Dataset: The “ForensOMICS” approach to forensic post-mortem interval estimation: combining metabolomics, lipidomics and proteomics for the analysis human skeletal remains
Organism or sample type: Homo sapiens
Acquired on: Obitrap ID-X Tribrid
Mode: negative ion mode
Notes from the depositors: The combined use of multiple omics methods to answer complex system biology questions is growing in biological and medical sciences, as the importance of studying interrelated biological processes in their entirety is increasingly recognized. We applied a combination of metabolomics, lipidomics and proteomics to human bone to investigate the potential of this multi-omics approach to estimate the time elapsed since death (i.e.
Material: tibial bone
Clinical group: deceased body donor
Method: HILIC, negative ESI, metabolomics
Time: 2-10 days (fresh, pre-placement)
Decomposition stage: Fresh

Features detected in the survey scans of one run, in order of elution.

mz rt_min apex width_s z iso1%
639.518 9.12 2.6e5 5 1 44
941.722 9.13 3.7e5 18 1 56
983.732 9.13 2.4e5 16 - -
1019.734 9.13 2.3e5 6 1 64
1009.751 9.13 2.2e5 20 1 67
665.534 9.15 5.1e5 6 - -
655.505 9.15 4.0e5 6 1 47
924.719 9.15 1.8e5 15 - -
977.762 9.16 3.1e6 15 1 60
969.746 9.16 3.8e5 18 - -
993.756 9.18 2.0e6 16 1 64
949.731 9.18 1.4e6 16 1 64
975.746 9.18 1.2e6 22 1 65
991.740 9.18 1.1e6 23 - -
772.483 9.18 6.7e5 77 1 66
709.541 9.18 3.5e5 6 1 50
1015.740 9.18 3.2e5 28 - -
923.714 9.18 3.1e5 14 - -
867.653 9.18 2.5e5 5 1 47
666.537 9.18 2.1e5 6 1 26
984.735 9.18 1.9e5 14 1 49
854.669 9.19 7.3e5 5 1 57
997.730 9.19 3.8e5 40 1 70
939.708 9.19 2.2e5 16 - -
1061.743 9.19 1.8e5 15 1 62
860.690 9.22 6.1e5 5 1 31
927.683 9.22 2.2e5 10 - -
828.654 9.24 1.0e6 5 1 52
1004.721 9.24 2.6e5 5 1 70
896.641 9.24 1.7e5 5 1 56
965.725 9.27 1.0e6 16 1 62
622.576 9.27 5.3e5 5 1 46
833.672 9.28 9.5e5 5 1 51
992.744 9.29 6.8e5 22 - -
1045.750 9.29 2.4e5 14 1 74
638.571 9.30 5.6e6 5 1 44
628.542 9.30 9.7e5 5 1 46
871.688 9.30 2.7e5 6 1 66
752.548 9.30 1.7e5 5 - -
706.558 9.31 1.9e5 5 1 48
804.579 9.32 3.0e5 5 1 49
674.607 9.32 1.8e5 5 1 46
690.602 9.33 1.0e7 5 1 48
680.573 9.33 1.9e6 5 1 58
707.592 9.33 7.4e5 5 1 48
758.589 9.33 4.8e5 6 1 44
1180.790 9.33 4.5e5 5 1 61
1017.754 9.35 2.3e5 30 - -
953.704 9.36 3.6e5 16 1 61
664.586 9.37 5.4e6 5 1 46
845.672 9.37 4.7e6 6 1 49
654.558 9.37 1.1e6 6 1 59
913.660 9.37 7.5e5 6 1 51
732.574 9.37 2.4e5 5 1 69
981.646 9.38 2.1e5 6 1 53
981.755 9.42 1.7e5 14 - -
1001.759 9.43 2.4e5 51 - -
452.921 9.44 1.6e5 31 - -
527.445 9.46 7.7e6 5 1 39
1007.772 9.47 3.8e5 18 1 66
1000.749 9.48 2.6e5 32 - -
514.891 9.48 2.3e5 32 - -
384.933 9.48 1.9e5 33 - -
1025.761 9.48 1.6e5 48 - -
710.628 9.52 8.0e5 5 1 46
1033.788 9.52 4.3e5 17 1 71
999.745 9.52 4.1e5 35 - -
640.586 9.52 3.2e5 5 1 47
700.599 9.52 2.2e5 5 1 40
893.662 9.52 1.6e5 10 1 66
1018.737 9.53 1.5e6 5 1 67
903.689 9.53 6.2e5 10 1 58
1086.724 9.53 3.3e5 5 1 63
842.669 9.56 3.6e5 6 1 62
678.602 9.58 2.6e6 5 1 50
637.587 9.58 2.9e5 4 1 46
684.612 9.58 2.2e5 4 1 46
440.887 9.58 1.7e5 32 - -
929.705 9.59 1.3e6 9 1 65
668.573 9.59 5.9e5 4 1 48
995.771 9.59 4.3e5 16 1 57
991.778 9.59 2.8e5 13 1 72
446.904 9.59 2.8e5 33 - -
695.592 9.59 2.2e5 4 1 54
885.703 9.61 2.8e5 6 1 65
955.721 9.62 2.2e6 11 1 66
945.692 9.62 3.5e5 8 1 85
1018.797 9.63 2.3e5 14 - -
652.586 9.63 1.9e6 5 1 44
642.557 9.63 3.1e5 4 1 49
1017.793 9.65 3.8e5 15 - -
953.760 9.66 2.3e5 8 1 63
917.647 9.66 1.9e5 6 1 58
859.688 9.67 1.8e7 5 1 53
927.675 9.67 2.6e6 5 1 55
995.662 9.67 5.9e5 6 1 59
849.659 9.67 5.5e5 6 1 51
989.645 9.67 4.5e5 5 1 53
799.663 9.67 3.3e5 6 1 45
1057.632 9.67 2.1e5 6 1 57
1063.649 9.67 2.0e5 7 1 54
979.777 9.69 7.5e5 8 1 60
674.607 9.72 1.6e5 5 1 43
691.535 9.76 5.0e5 119 - -
648.591 9.76 1.7e5 4 1 41
728.639 9.76 1.6e5 3 1 38
1009.787 9.82 5.6e5 17 - -
846.656 9.82 1.8e5 4 1 63
924.672 9.83 1.8e5 5 1 55
856.685 9.84 1.2e6 5 1 55
676.623 9.86 2.3e6 5 1 50
682.589 9.87 5.2e6 5 1 52
760.605 9.87 1.6e6 5 1 51
861.703 9.87 5.2e5 5 1 69
806.592 9.87 5.0e5 4 1 56
731.628 9.87 2.9e5 5 1 52
646.610 9.87 2.3e5 4 1 39
822.574 9.87 1.8e5 5 1 57
692.618 9.88 3.6e7 5 1 48
709.607 9.88 1.8e6 5 1 48
650.607 9.90 2.6e6 5 1 48
718.633 9.91 2.8e5 6 1 50
666.602 9.92 2.1e7 6 1 47
656.574 9.92 2.9e6 5 1 48
734.589 9.92 9.0e5 5 1 51
1010.791 9.92 3.9e5 16 - -
780.578 9.92 3.6e5 5 1 60
705.612 9.93 1.7e5 5 1 52
1035.804 9.95 6.1e5 18 1 67
895.677 9.95 2.1e5 9 1 55
1011.792 9.95 1.6e5 17 1 32
905.705 9.96 1.1e6 10 1 60
873.703 9.96 3.0e5 6 1 60
698.628 9.97 1.7e5 5 1 49
931.721 10.01 5.5e6 9 1 63
450.313 10.01 7.5e5 313 - -
921.696 10.01 7.4e5 12 1 65
406.269 10.01 1.9e5 15 1 13
957.736 10.03 7.1e6 10 1 65
960.748 10.03 5.6e5 10 - -
947.708 10.04 8.9e5 10 1 74
706.633 10.04 7.1e5 5 1 52
993.793 10.04 4.5e5 14 - -
959.744 10.07 1.8e6 11 - -
1019.809 10.07 5.8e5 13 1 72
994.797 10.07 2.9e5 15 - -
974.727 10.07 2.4e5 12 - -
982.739 10.07 2.1e5 27 - -
695.636 10.08 6.9e5 4 1 23
668.618 10.13 9.5e5 4 1 43
712.643 10.15 4.1e5 5 1 52
941.741 10.16 2.1e5 9 1 58
664.623 10.19 5.6e5 5 1 40
710.628 10.19 3.1e5 5 1 49
680.617 10.21 9.0e6 5 1 46
670.589 10.21 1.8e6 5 1 49
697.607 10.21 5.5e5 5 1 42
748.604 10.21 4.4e5 5 1 47
794.595 10.21 2.0e5 5 - -
887.719 10.22 1.9e5 5 1 59
945.736 10.24 2.4e5 10 - -
981.735 10.26 3.1e5 36 - -
676.622 10.34 2.2e5 5 1 52
907.721 10.39 5.5e5 10 1 65
682.633 10.40 3.1e5 5 1 50
933.736 10.41 5.5e6 9 1 63
805.621 10.41 2.5e6 15 1 63
763.574 10.41 2.0e6 20 1 59
877.659 10.41 1.6e6 72 1 71
720.649 10.41 1.3e6 4 1 52
835.613 10.41 8.3e5 72 1 65
405.266 10.41 8.0e5 9 - -
923.708 10.41 7.3e5 10 1 64
976.743 10.41 2.4e5 13 - -
652.623 10.41 2.4e5 5 1 38
755.460 10.41 2.0e5 71 1 67
791.605 10.41 1.8e5 13 1 54
833.652 10.41 1.8e5 23 1 63
912.603 10.41 1.6e5 12 1 72
937.626 10.41 1.6e5 15 1 79
959.751 10.42 9.1e6 9 1 63
949.724 10.42 1.0e6 13 1 83
983.751 10.42 4.2e5 32 1 67
985.765 10.42 3.0e5 25 1 67
954.649 10.42 2.0e5 15 1 82
678.639 10.46 3.4e6 5 1 44
694.633 10.47 4.0e7 5 1 48
684.605 10.47 3.1e6 5 1 46
762.620 10.47 1.2e6 4 1 48
711.623 10.47 1.0e6 5 1 48
808.615 10.47 4.5e5 7 1 62
648.625 10.47 3.2e5 4 1 45
733.644 10.47 2.3e5 5 1 51
824.590 10.47 1.9e5 4 1 55
689.487 10.48 1.8e5 4 - -
699.837 10.48 1.7e5 4 - -
943.757 10.56 1.9e5 10 1 70
696.648 10.66 6.6e5 5 1 44
935.751 10.69 6.7e5 16 1 65
925.723 10.69 2.6e5 12 1 62
